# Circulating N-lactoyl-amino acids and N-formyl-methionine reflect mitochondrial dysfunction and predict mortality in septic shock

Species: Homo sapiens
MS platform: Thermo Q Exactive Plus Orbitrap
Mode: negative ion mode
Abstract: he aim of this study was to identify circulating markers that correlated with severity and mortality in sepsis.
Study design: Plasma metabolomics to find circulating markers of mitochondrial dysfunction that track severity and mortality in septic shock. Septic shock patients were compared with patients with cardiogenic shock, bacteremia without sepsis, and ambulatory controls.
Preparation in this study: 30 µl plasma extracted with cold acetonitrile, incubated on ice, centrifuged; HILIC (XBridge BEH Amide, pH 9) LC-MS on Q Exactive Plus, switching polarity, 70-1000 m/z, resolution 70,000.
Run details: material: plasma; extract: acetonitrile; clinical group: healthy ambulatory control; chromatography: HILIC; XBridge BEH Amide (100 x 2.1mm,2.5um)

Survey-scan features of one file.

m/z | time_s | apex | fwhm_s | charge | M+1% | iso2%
243.135 | 217 | 3.7e5 | 5 | - | - | -
156.067 | 217 | 1.2e5 | 18 | - | - | -
262.620 | 217 | 6.7e4 | 6 | - | - | -
302.928 | 217 | 5.6e4 | 21 | - | - | -
180.053 | 217 | 5.5e4 | 8 | - | - | -
329.483 | 217 | 5.4e4 | 18 | - | - | -
284.268 | 217 | 4.6e4 | 29 | - | - | -
695.332 | 217 | 4.1e4 | 10 | - | - | -
944.511 | 217 | 2.8e4 | 19 | - | - | -
241.120 | 218 | 6.8e5 | 9 | 1 | 11 | -
77.016 | 218 | 3.4e5 | 9 | - | - | -
263.628 | 218 | 2.3e5 | 5 | - | - | -
528.264 | 218 | 1.5e5 | 5 | - | - | -
199.954 | 218 | 1.3e5 | 24 | - | - | -
217.062 | 218 | 9.1e4 | 16 | - | - | -
696.663 | 218 | 3.7e4 | 6 | - | - | -
218.941 | 218 | 3.5e4 | 16 | - | - | -
498.990 | 218 | 3.3e4 | 13 | - | - | -
280.236 | 218 | 3.2e4 | 10 | - | - | -
106.059 | 219 | 7.9e5 | 7 | - | - | -
139.985 | 219 | 6.3e5 | 10 | - | - | -
197.958 | 219 | 2.5e5 | 25 | - | - | -
281.013 | 219 | 1.6e5 | 5 | - | - | -
167.035 | 219 | 9.3e4 | 10 | - | - | -
242.961 | 219 | 7.9e4 | 19 | - | - | -
280.993 | 219 | 4.5e4 | 5 | - | - | -
199.970 | 219 | 3.0e4 | 14 | - | - | -
299.080 | 220 | 6.4e5 | 5 | - | - | -
140.976 | 220 | 5.1e5 | 25 | 1 | 11 | 102
87.973 | 220 | 3.7e5 | 26 | - | - | -
74.025 | 220 | 3.0e5 | 9 | - | - | -
258.992 | 220 | 2.8e5 | 6 | - | - | -
89.970 | 220 | 2.7e5 | 24 | - | - | -
195.976 | 220 | 2.6e5 | 27 | - | - | -
301.078 | 220 | 2.2e5 | 5 | - | - | -
193.979 | 220 | 2.1e5 | 24 | - | - | -
74.940 | 220 | 2.0e5 | 24 | - | - | -
264.101 | 220 | 1.7e5 | 5 | - | - | -
127.051 | 220 | 1.7e5 | 6 | - | - | -
144.970 | 220 | 1.6e5 | 25 | - | - | -
